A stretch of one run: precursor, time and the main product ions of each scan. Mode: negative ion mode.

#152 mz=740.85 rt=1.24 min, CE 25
- Top (> 70 %): 588.52; 604.53
- High (30–70 %): 452.65; 520.62; 656.52

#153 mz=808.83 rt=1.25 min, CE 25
- Top (> 70 %): 588.60; 656.56; 672.51
- High (30–70 %): 520.65; 724.52; 740.44

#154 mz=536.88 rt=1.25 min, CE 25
- Top (> 70 %): 384.65; 452.66
- High (30–70 %): 400.67

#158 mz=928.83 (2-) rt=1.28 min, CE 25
- Top (> 70 %): 792.41
- High (30–70 %): 656.49; 860.46
- Mid (10–30 %): 520.63; 588.53; 724.49

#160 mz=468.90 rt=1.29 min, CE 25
- Top (> 70 %): 316.75; 384.68

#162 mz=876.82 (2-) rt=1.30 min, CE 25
- Top (> 70 %): 588.57; 740.46
- High (30–70 %): 656.59; 724.46; 792.43

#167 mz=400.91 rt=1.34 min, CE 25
- Top (> 70 %): 316.78

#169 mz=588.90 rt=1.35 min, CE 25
- Top (> 70 %): 453.66

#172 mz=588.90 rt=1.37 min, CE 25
- Top (> 70 %): 452.67
- High (30–70 %): 520.62
- Mid (10–30 %): 316.77

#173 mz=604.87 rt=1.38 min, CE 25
- Top (> 70 %): 452.63; 520.62

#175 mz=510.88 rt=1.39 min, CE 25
- Top (> 70 %): 374.76

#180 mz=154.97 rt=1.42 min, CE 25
- Top (> 70 %): 110.88

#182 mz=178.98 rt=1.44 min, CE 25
- Top (> 70 %): 134.90

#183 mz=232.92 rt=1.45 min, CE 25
- Top (> 70 %): 214.82
- Mid (10–30 %): 232.90

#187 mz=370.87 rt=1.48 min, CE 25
- Top (> 70 %): 352.81
- Low (≤ 10 %): 370.78

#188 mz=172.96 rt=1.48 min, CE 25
- Top (> 70 %): 154.89

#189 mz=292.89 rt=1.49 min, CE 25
- Top (> 70 %): 274.76

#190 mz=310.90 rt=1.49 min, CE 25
- Top (> 70 %): 292.85

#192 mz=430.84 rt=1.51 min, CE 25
- Top (> 70 %): 412.76

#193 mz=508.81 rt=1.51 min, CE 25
- Top (> 70 %): 490.80

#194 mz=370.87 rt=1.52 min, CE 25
- Top (> 70 %): 353.85
- High (30–70 %): 352.81

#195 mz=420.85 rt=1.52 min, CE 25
- Top (> 70 %): 374.72
- High (30–70 %): 352.81

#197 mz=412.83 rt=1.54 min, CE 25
- Top (> 70 %): 412.77

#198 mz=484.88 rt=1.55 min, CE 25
- Top (> 70 %): 388.86

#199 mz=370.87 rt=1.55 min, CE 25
- Top (> 70 %): 354.80

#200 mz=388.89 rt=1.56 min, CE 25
- Top (> 70 %): 292.83; 370.84

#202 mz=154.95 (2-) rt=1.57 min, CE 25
- Top (> 70 %): 136.80; 154.89

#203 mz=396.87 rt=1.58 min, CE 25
- Top (> 70 %): 378.80

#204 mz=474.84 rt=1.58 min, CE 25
- Top (> 70 %): 456.74

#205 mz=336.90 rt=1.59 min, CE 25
- Top (> 70 %): 318.87

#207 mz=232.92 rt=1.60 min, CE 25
- Top (> 70 %): 214.79
- Mid (10–30 %): 232.86

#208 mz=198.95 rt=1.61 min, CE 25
- Top (> 70 %): 180.89

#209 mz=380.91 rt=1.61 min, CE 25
- Top (> 70 %): 362.81

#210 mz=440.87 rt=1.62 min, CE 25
- Top (> 70 %): 422.88

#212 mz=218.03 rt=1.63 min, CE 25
- Top (> 70 %): 217.94
- High (30–70 %): 199.93

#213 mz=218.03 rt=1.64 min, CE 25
- Top (> 70 %): 200.93

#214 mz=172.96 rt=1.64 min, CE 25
- Top (> 70 %): 154.87

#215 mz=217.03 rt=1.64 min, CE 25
- Top (> 70 %): 216.97

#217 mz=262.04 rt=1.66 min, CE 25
- Top (> 70 %): 243.95
- Mid (10–30 %): 129.90; 217.97

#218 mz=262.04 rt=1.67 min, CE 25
- Top (> 70 %): 244.97
- High (30–70 %): 130.95
- Mid (10–30 %): 218.89

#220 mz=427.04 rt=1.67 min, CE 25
- Top (> 70 %): 408.96
- High (30–70 %): 384.00; 409.96

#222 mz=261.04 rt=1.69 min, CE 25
- Top (> 70 %): 242.97

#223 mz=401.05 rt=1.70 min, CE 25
- Top (> 70 %): 383.01

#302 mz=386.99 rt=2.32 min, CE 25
- Top (> 70 %): 292.93

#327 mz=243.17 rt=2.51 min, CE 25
- Top (> 70 %): 199.13
- High (30–70 %): 243.16

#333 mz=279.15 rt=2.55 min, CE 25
- Top (> 70 %): 243.10

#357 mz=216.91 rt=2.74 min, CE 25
- Top (> 70 %): 96.87

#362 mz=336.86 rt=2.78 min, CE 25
- Top (> 70 %): 216.85

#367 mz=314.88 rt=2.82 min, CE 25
- Top (> 70 %): 216.87

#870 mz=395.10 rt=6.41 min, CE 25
- Top (> 70 %): 351.03

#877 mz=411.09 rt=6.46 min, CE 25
- Top (> 70 %): 367.05

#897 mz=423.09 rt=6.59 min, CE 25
- Top (> 70 %): 379.08

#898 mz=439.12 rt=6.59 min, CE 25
- Top (> 70 %): 395.10

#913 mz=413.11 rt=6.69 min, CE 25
- Top (> 70 %): 395.12

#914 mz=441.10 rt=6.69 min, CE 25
- Top (> 70 %): 397.02

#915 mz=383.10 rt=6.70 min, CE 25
- Top (> 70 %): 339.06

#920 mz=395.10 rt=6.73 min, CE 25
- Top (> 70 %): 351.07

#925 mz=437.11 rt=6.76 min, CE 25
- Top (> 70 %): 393.09

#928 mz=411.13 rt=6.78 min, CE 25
- Top (> 70 %): 366.98

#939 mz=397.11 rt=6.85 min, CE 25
- Top (> 70 %): 352.98

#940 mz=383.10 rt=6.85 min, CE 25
- Top (> 70 %): 339.04

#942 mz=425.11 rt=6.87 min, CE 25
- Top (> 70 %): 381.15; 406.95

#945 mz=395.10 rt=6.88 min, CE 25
- Top (> 70 %): 351.05

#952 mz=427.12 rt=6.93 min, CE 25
- Top (> 70 %): 383.09; 409.04

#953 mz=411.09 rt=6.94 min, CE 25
- Top (> 70 %): 367.03

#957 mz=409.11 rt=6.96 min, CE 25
- Top (> 70 %): 365.06

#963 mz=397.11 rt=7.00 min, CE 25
- Top (> 70 %): 353.03

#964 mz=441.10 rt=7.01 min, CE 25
- Top (> 70 %): 397.15; 423.04

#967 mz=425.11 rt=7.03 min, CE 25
- Top (> 70 %): 381.03

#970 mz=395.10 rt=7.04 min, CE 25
- Top (> 70 %): 351.13

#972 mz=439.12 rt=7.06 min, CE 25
- Top (> 70 %): 395.03; 421.08

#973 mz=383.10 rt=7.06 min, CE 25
- Top (> 70 %): 339.10

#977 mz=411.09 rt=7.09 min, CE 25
- Top (> 70 %): 367.01

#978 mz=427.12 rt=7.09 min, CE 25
- Top (> 70 %): 409.06

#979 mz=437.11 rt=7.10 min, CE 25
- Top (> 70 %): 393.07

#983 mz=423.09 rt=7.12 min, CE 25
- Top (> 70 %): 379.13

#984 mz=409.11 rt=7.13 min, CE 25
- Top (> 70 %): 365.09

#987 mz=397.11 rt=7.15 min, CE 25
- Top (> 70 %): 353.10

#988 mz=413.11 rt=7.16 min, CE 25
- Top (> 70 %): 369.09; 395.06

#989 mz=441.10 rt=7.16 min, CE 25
- Top (> 70 %): 397.06; 422.99

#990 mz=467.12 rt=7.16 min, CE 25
- Top (> 70 %): 423.18

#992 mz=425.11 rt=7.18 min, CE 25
- Top (> 70 %): 381.09

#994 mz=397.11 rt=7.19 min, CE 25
- Top (> 70 %): 355.06

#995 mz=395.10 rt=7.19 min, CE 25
- Top (> 70 %): 351.07

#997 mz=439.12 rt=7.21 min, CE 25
- Top (> 70 %): 395.08

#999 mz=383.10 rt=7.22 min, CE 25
- Top (> 70 %): 339.08

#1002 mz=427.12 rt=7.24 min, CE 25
- Top (> 70 %): 383.08; 409.00

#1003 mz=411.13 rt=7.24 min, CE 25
- Top (> 70 %): 367.04; 393.07

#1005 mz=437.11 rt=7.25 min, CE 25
- Top (> 70 %): 393.07

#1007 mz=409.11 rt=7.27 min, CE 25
- Top (> 70 %): 365.07

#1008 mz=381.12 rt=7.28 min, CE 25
- Top (> 70 %): 337.05

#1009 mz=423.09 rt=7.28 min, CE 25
- Top (> 70 %): 379.11

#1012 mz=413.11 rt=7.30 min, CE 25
- Top (> 70 %): 368.98

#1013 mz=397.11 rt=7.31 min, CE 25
- Top (> 70 %): 353.07; 379.05

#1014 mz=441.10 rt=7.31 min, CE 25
- Top (> 70 %): 423.06

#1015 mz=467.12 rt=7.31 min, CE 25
- Top (> 70 %): 423.18

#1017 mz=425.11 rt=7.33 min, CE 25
- Top (> 70 %): 381.06; 406.98

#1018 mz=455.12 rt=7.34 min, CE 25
- Top (> 70 %): 437.08

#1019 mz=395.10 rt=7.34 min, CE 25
- Top (> 70 %): 351.04

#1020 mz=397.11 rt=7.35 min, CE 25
- Top (> 70 %): 355.06; 381.01

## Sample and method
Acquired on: LTQ FT Ultra
